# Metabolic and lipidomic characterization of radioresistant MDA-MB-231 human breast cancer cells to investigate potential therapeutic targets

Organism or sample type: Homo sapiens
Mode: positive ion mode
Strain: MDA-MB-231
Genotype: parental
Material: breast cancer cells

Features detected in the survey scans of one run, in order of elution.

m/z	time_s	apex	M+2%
810.5	75	2.0e4	-
564.2	76	2.5e4	-
615.0	76	2.1e4	-
772.8	76	1.7e4	-
851.0	76	1.6e4	-
609.9	76	3.3e4	-
1014.3	76	2.9e4	-
596.9	76	1.6e4	-
733.5	76	2.7e4	-
816.7	76	2.7e4	-
613.2	76	2.5e4	-
612.2	76	2.4e4	-
685.0	76	2.1e4	-
623.3	76	2.0e4	-
1040.5	76	1.9e4	-
522.6	76	1.9e4	-
1032.8	76	1.8e4	-
598.6	76	1.8e4	-
692.4	76	1.7e4	-
896.2	76	1.6e4	-
577.9	76	3.2e4	-
808.5	76	2.9e4	-
810.5	76	2.6e4	-
615.0	76	2.4e4	-
642.4	76	2.1e4	-
805.6	76	1.9e4	-
632.6	76	1.7e4	-
895.5	76	2.3e4	-
590.7	76	2.1e4	-
703.5	76	2.1e4	-
641.2	76	2.0e4	-
812.5	76	1.9e4	-
735.4	76	1.9e4	-
1042.9	76	1.8e4	-
632.9	76	1.7e4	-
707.5	76	2.4e4	-
1036.8	76	2.3e4	-
944.1	76	2.0e4	-
616.8	76	1.9e4	-
639.5	76	1.7e4	-
1057.1	76	1.7e4	-
605.8	76	1.7e4	-
1059.6	76	1.7e4	-
1026.2	76	1.6e4	-
585.1	76	2.6e4	-
706.7	76	2.2e4	-
624.6	76	2.1e4	-
822.8	76	2.1e4	-
748.6	76	2.1e4	-
584.8	76	1.9e4	-
732.1	76	1.9e4	-
1155.7	76	1.8e4	-
774.1	76	1.7e4	-
785.4	76	3.2e4	-
720.0	76	2.9e4	-
733.1	76	2.2e4	-
626.5	76	2.1e4	-
686.0	76	2.0e4	-
896.9	76	2.0e4	-
504.6	76	2.0e4	-
1035.3	76	1.8e4	-
579.2	77	3.0e4	-
627.1	77	2.7e4	-
612.0	77	2.5e4	-
1086.7	77	2.1e4	-
776.2	77	1.9e4	-
687.3	77	1.9e4	-
1042.2	77	1.8e4	-
1031.5	77	1.6e4	-
808.9	77	1.9e4	-
762.5	77	3.4e4	-
1013.9	77	3.1e4	-
1014.5	77	2.8e4	-
1056.1	77	2.3e4	-
585.1	77	2.0e4	-
591.1	77	2.0e4	-
627.4	77	3.2e4	-
706.5	77	2.3e4	-
597.2	77	1.9e4	-
812.5	77	1.6e4	-
799.2	77	2.1e4	-
809.5	77	1.9e4	-
1026.6	77	1.7e4	-
628.1	77	1.7e4	-
734.9	77	2.2e4	-
827.0	77	2.0e4	-
814.7	77	1.9e4	-
824.6	77	1.8e4	-
1039.4	77	1.8e4	-
768.7	77	2.5e4	-
704.5	77	2.3e4	-
840.1	77	1.7e4	-
718.4	77	2.9e4	-
772.6	77	2.1e4	-
772.7	77	2.1e4	-
792.9	77	2.0e4	-
820.7	77	2.0e4	-
813.5	77	1.9e4	-
986.0	77	1.9e4	-
1035.2	77	1.8e4	-
836.0	77	1.8e4	-
1032.1	77	1.6e4	-
770.5	77	1.6e4	-
782.6	78	2.9e4	-
775.2	78	2.3e4	-
704.4	78	2.3e4	-
796.7	78	2.3e4	-
797.8	78	2.1e4	-
640.9	78	2.0e4	-
508.9	78	1.7e4	-
809.8	78	1.7e4	-
1008.6	78	2.3e4	-
831.8	78	2.1e4	-
730.5	78	2.0e4	-
626.0	78	1.9e4	-
797.1	78	1.8e4	-
616.2	78	1.8e4	-
1008.4	78	1.8e4	-
1168.7	78	1.7e4	-
594.3	78	3.3e4	-
746.5	78	3.3e4	-
836.7	78	1.7e4	-
677.3	78	1.7e4	-
1038.8	78	1.6e4	-
734.6	78	3.4e4	-
834.5	78	2.3e4	-
794.4	78	2.2e4	-
824.6	78	1.9e4	-
1044.4	78	1.7e4	-
1009.2	78	3.3e4	-
577.2	78	2.0e4	-
783.7	78	2.0e4	-
758.6	78	3.2e4	-
758.0	78	2.3e4	-
783.0	78	2.3e4	-
785.2	78	3.0e4	-
595.9	78	2.5e4	-
643.0	78	2.0e4	-
625.7	78	1.8e4	-
792.6	78	2.4e4	-
1039.5	78	2.0e4	-
480.7	78	2.0e4	-
835.2	78	2.0e4	-
1168.3	78	1.8e4	-
1056.3	78	1.7e4	-
805.1	79	3.0e4	-
895.7	79	2.8e4	-
763.3	79	1.7e4	-
759.8	79	3.3e4	-
624.9	79	2.4e4	-
598.3	79	2.0e4	-
748.4	79	1.9e4	-
640.2	79	1.9e4	-
591.2	79	1.8e4	-
777.1	79	1.7e4	-
747.5	79	1.7e4	-
592.9	79	3.1e4	-
532.2	79	2.8e4	-
615.0	79	2.3e4	-
608.0	79	2.2e4	-
832.3	79	2.0e4	-
797.2	79	1.8e4	-
671.3	79	1.8e4	-
622.9	79	1.8e4	-
730.4	79	1.7e4	-
1072.1	79	1.7e4	-
763.8	79	1.6e4	-
508.6	79	2.7e4	-
614.0	79	2.4e4	-
721.4	79	2.3e4	-
772.4	79	2.2e4	-
813.8	79	1.9e4	-
628.8	79	1.8e4	-
676.7	79	1.6e4	-
609.5	79	2.3e4	-
823.0	79	2.2e4	-
1034.7	79	1.9e4	-
794.5	79	1.9e4	-
792.3	79	1.9e4	-
809.2	79	1.7e4	-
630.8	79	1.7e4	-
1080.7	79	1.6e4	-
610.1	79	3.5e4	-
577.6	79	2.6e4	-
822.8	79	2.4e4	-
825.3	79	2.3e4	-
1034.0	79	2.2e4	-
1036.8	79	2.0e4	-
600.8	79	1.8e4	-
776.5	79	1.8e4	-
794.7	79	1.6e4	-
610.3	79	3.0e4	-
799.9	79	2.5e4	-
616.8	79	1.9e4	-
615.3	79	1.9e4	-
1036.6	79	1.7e4	-
579.1	79	2.8e4	-
721.6	79	2.0e4	-
704.1	79	1.7e4	-
1071.9	79	1.7e4	-
565.3	79	1.7e4	-
1015.2	79	1.6e4	-
720.2	80	2.8e4	-
790.0	80	2.4e4	-
768.5	80	2.4e4	-
623.2	80	2.4e4	-
836.1	80	1.7e4	-
1033.1	80	1.7e4	-
720.9	80	2.5e4	-
833.1	80	2.0e4	-
631.9	80	1.7e4	-
984.7	80	1.7e4	-
808.6	80	2.5e4	-
816.7	80	2.3e4	-
641.5	80	1.9e4	-
633.0	80	1.8e4	-
824.5	80	1.8e4	-
816.8	80	3.1e4	-
895.8	80	2.3e4	-
575.8	80	2.0e4	-
622.9	80	1.7e4	-
564.2	80	2.7e4	-
784.3	80	2.6e4	-
814.6	80	2.6e4	-
1031.4	80	1.6e4	-
746.5	80	3.2e4	-
706.7	80	2.3e4	-
639.4	80	2.0e4	-
626.7	80	2.7e4	-
577.6	80	2.4e4	-
1037.0	80	1.7e4	-
734.1	80	1.6e4	-
896.5	80	1.8e4	-
897.2	80	1.8e4	-
580.6	80	1.8e4	-
797.0	80	1.7e4	-
677.0	80	1.7e4	-
733.7	81	3.4e4	-
608.7	81	3.2e4	-
822.4	81	1.9e4	-
985.0	81	1.6e4	-
684.2	81	2.2e4	-
811.5	81	2.2e4	-
747.6	81	2.1e4	-
825.2	81	2.0e4	-
830.8	81	1.6e4	-
599.0	81	2.3e4	-
703.5	81	2.3e4	-
798.8	81	2.2e4	-
824.1	81	2.0e4	-
735.5	81	1.9e4	-
774.2	81	1.9e4	-
611.9	81	2.5e4	-
614.0	81	1.9e4	-
823.9	81	1.8e4	-
504.6	81	1.8e4	-
817.1	81	2.8e4	-
895.6	81	2.7e4	-
577.0	81	2.5e4	-
564.2	81	2.4e4	-
775.3	81	2.2e4	-
986.4	81	1.8e4	-
1033.6	81	1.7e4	-
606.9	81	1.6e4	-
768.5	81	3.2e4	-
918.5	81	3.1e4	-
734.6	81	3.0e4	-
615.1	81	1.8e4	-
706.4	81	2.2e4	-
707.5	81	2.1e4	-
632.9	81	1.7e4	-
1027.9	81	1.6e4	-
1009.5	82	3.4e4	-
508.7	82	2.7e4	-
837.5	82	1.9e4	-
821.7	82	1.7e4	-
680.0	82	1.6e4	-
815.3	82	2.7e4	-
721.5	82	2.5e4	-
762.8	82	2.4e4	-
1037.3	82	2.0e4	-
960.0	82	1.8e4	-
609.3	82	2.8e4	-
835.2	82	2.4e4	-
784.2	82	2.3e4	-
623.3	82	2.2e4	-
628.0	82	2.0e4	-
685.1	82	1.8e4	-
1087.0	82	1.7e4	-
612.8	82	2.6e4	-
1014.3	82	2.2e4	-
1169.6	82	2.0e4	-
721.8	82	1.8e4	-
705.5	82	1.7e4	-
580.2	82	1.6e4	-
1035.3	82	2.1e4	-
822.5	82	2.0e4	-
1034.9	82	1.7e4	-
769.5	82	1.6e4	-
733.5	82	3.4e4	-
706.6	82	2.8e4	-
783.1	82	1.8e4	-
1008.5	82	1.8e4	-
1055.3	82	1.6e4	-
704.5	82	2.0e4	-
794.8	82	1.8e4	-
825.8	82	1.7e4	-
1038.6	82	1.6e4	-
566.9	82	1.6e4	-
810.5	82	2.5e4	-
790.6	82	2.2e4	-
823.4	82	2.1e4	-
532.0	82	1.8e4	-
504.5	82	1.7e4	-
782.6	82	3.1e4	-
775.7	82	2.1e4	-
776.3	82	1.8e4	-
707.7	82	1.7e4	-
1032.9	82	1.6e4	-
628.9	83	2.1e4	-
842.6	83	2.0e4	-
833.5	83	1.9e4	-
1069.4	83	1.7e4	-
641.9	83	1.6e4	-
687.0	83	1.6e4	-
744.5	83	2.2e4	-
794.5	83	2.1e4	-
575.9	83	2.1e4	-
768.3	83	1.9e4	-
590.8	83	1.8e4	-
598.0	83	1.6e4	-
762.5	83	3.2e4	-
576.7	83	3.0e4	-
796.5	83	2.4e4	-
704.5	83	2.4e4	-
1036.9	83	2.2e4	-
1169.4	83	1.7e4	-
480.6	83	1.7e4	-
733.7	83	3.4e4	-
814.9	83	3.0e4	-
832.8	83	2.5e4	-
596.2	83	2.3e4	-
746.8	83	1.8e4	-
1039.0	83	1.6e4	-
625.3	83	1.6e4	-
613.1	83	2.5e4	-
593.2	83	2.1e4	-
606.5	83	1.8e4	-
754.6	83	1.8e4	-
1053.7	83	1.6e4	-
834.6	83	2.1e4	-
626.5	83	1.8e4	-
685.4	83	1.7e4	-
565.2	83	1.6e4	-
789.8	84	2.6e4	-
704.0	84	1.9e4	-
686.2	84	1.7e4	-
640.4	84	1.6e4	-
734.5	84	3.5e4	-
610.3	84	3.3e4	-
718.5	84	2.6e4	-
823.6	84	2.2e4	-
810.8	84	2.1e4	-
985.7	84	2.0e4	-
616.2	84	1.9e4	-
792.5	84	1.7e4	-
600.8	84	1.7e4	-
585.0	84	2.4e4	-
593.7	84	2.2e4	-
633.0	84	2.2e4	-
684.1	84	2.0e4	-
824.2	84	1.8e4	-
611.4	84	2.4e4	-
608.1	84	2.7e4	-
775.2	84	2.0e4	-
580.1	84	2.0e4	-
830.9	84	1.8e4	-
752.5	84	1.7e4	-
815.9	84	2.8e4	-
733.2	84	2.7e4	-
808.5	84	2.4e4	-
770.5	84	1.9e4	-
641.1	84	1.9e4	-
624.0	84	1.6e4	-
746.5	84	3.2e4	-
806.5	84	1.7e4	-
768.5	84	2.5e4	-
1036.6	84	1.9e4	-
480.6	84	1.6e4	-
609.3	85	3.0e4	-
721.4	85	2.6e4	-
986.2	85	2.0e4	-
798.4	85	2.0e4	-
628.8	85	1.8e4	-
612.7	85	1.7e4	-
610.0	85	3.1e4	-
578.3	85	3.0e4	-
985.9	85	2.8e4	-
806.5	85	2.2e4	-
716.4	85	1.7e4	-
